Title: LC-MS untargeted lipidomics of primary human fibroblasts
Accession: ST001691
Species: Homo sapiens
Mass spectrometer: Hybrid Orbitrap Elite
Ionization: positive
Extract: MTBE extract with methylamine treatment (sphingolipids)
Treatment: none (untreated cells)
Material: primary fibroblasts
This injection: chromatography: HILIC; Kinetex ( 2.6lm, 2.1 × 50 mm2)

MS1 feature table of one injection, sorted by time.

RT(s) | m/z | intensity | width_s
460 | 484.384 | 4.7e3 | 4
460 | 344.035 | 3.8e3 | 9
461 | 834.238 | 5.7e3 | 12
461 | 440.373 | 5.1e3 | 12
461 | 493.408 | 5.0e3 | 16
461 | 558.363 | 5.0e3 | 8
461 | 300.202 | 4.5e3 | 9
461 | 378.321 | 4.4e3 | 4
461 | 456.405 | 4.3e3 | 7
461 | 852.801 | 4.3e3 | 7
461 | 233.071 | 3.6e3 | 6
461 | 390.285 | 3.3e3 | 8
462 | 389.251 | 7.3e3 | 8
462 | 251.000 | 6.8e3 | 4
462 | 261.096 | 6.6e3 | 16
462 | 270.208 | 6.1e3 | 19
462 | 582.593 | 6.0e3 | 14
462 | 245.082 | 5.8e3 | 7
462 | 547.399 | 4.8e3 | 5
462 | 228.269 | 4.5e3 | 12
462 | 209.139 | 4.5e3 | 5
462 | 544.421 | 4.5e3 | 6
462 | 630.421 | 4.1e3 | 8
463 | 497.358 | 6.4e3 | 9
463 | 445.335 | 5.9e3 | 14
463 | 324.275 | 5.3e3 | 9
463 | 215.127 | 4.4e3 | 15
464 | 570.436 | 8.9e3 | 20
464 | 405.263 | 8.0e3 | 15
464 | 297.114 | 7.2e3 | 4
464 | 614.426 | 7.1e3 | 16
464 | 388.269 | 5.8e3 | 22
464 | 412.342 | 5.0e3 | 7
464 | 253.180 | 4.9e3 | 9
464 | 370.331 | 4.7e3 | 4
464 | 658.510 | 3.6e3 | 6
464 | 472.363 | 1.5e4 | 28
464 | 364.342 | 7.0e3 | 9
464 | 654.457 | 6.7e3 | 12
464 | 502.374 | 6.5e3 | 14
464 | 216.038 | 6.0e3 | 9
464 | 301.009 | 5.6e3 | 8
464 | 301.141 | 5.3e3 | 7
464 | 392.373 | 4.9e3 | 14
464 | 451.361 | 4.5e3 | 5
464 | 366.249 | 3.9e3 | 7
465 | 387.058 | 5.9e3 | 9
465 | 381.264 | 3.3e3 | 6
466 | 469.363 | 7.2e3 | 30
466 | 850.786 | 7.1e3 | 13
466 | 396.314 | 5.4e3 | 7
466 | 670.452 | 5.2e3 | 7
466 | 458.420 | 5.2e3 | 16
466 | 427.305 | 4.6e3 | 5
467 | 402.094 | 6.5e3 | 25
467 | 354.285 | 6.4e3 | 30
467 | 228.232 | 5.1e3 | 10
467 | 512.430 | 4.8e3 | 6
467 | 527.413 | 4.4e3 | 6
467 | 668.473 | 3.8e3 | 8
467 | 351.251 | 3.5e3 | 6
468 | 455.348 | 7.9e3 | 13
468 | 319.284 | 7.2e3 | 10
468 | 371.279 | 5.7e3 | 10
468 | 637.596 | 5.3e3 | 9
468 | 280.264 | 5.2e3 | 6
468 | 596.415 | 4.7e3 | 4
468 | 738.549 | 4.2e3 | 6
468 | 331.170 | 3.9e3 | 9
469 | 277.144 | 6.5e3 | 15
469 | 449.287 | 6.1e3 | 6
469 | 248.238 | 6.0e3 | 7
469 | 221.075 | 3.9e3 | 7
469 | 398.326 | 3.9e3 | 7
469 | 369.125 | 6.2e3 | 17
469 | 281.211 | 5.0e3 | 15
469 | 501.361 | 4.6e3 | 16
469 | 838.786 | 3.9e3 | 6
469 | 443.311 | 3.5e3 | 5
470 | 457.372 | 7.0e3 | 38
470 | 626.426 | 6.1e3 | 12
470 | 642.457 | 6.0e3 | 6
470 | 442.389 | 5.8e3 | 3
470 | 501.398 | 5.6e3 | 6
470 | 499.382 | 4.5e3 | 7
471 | 442.316 | 6.0e3 | 26
471 | 432.332 | 5.9e3 | 6
471 | 205.086 | 4.0e3 | 7
471 | 981.277 | 4.0e3 | 4
471 | 445.408 | 3.8e3 | 6
472 | 399.322 | 7.5e3 | 9
472 | 598.394 | 5.5e3 | 14
472 | 226.153 | 4.2e3 | 7
472 | 569.424 | 4.0e3 | 4
472 | 215.126 | 3.9e3 | 6
472 | 512.358 | 3.7e3 | 6
473 | 214.040 | 2.3e4 | 6
473 | 233.065 | 2.2e4 | 4
473 | 252.189 | 9.6e3 | 5
473 | 242.072 | 7.1e3 | 7
473 | 443.348 | 6.5e3 | 6
473 | 328.197 | 5.9e3 | 7
473 | 244.191 | 5.7e3 | 7
473 | 624.447 | 5.0e3 | 8
473 | 440.337 | 4.6e3 | 10
473 | 471.387 | 4.4e3 | 7
474 | 460.327 | 6.4e3 | 12
474 | 515.377 | 5.8e3 | 5
474 | 228.269 | 4.8e3 | 7
475 | 344.228 | 5.6e3 | 25
475 | 376.306 | 5.4e3 | 7
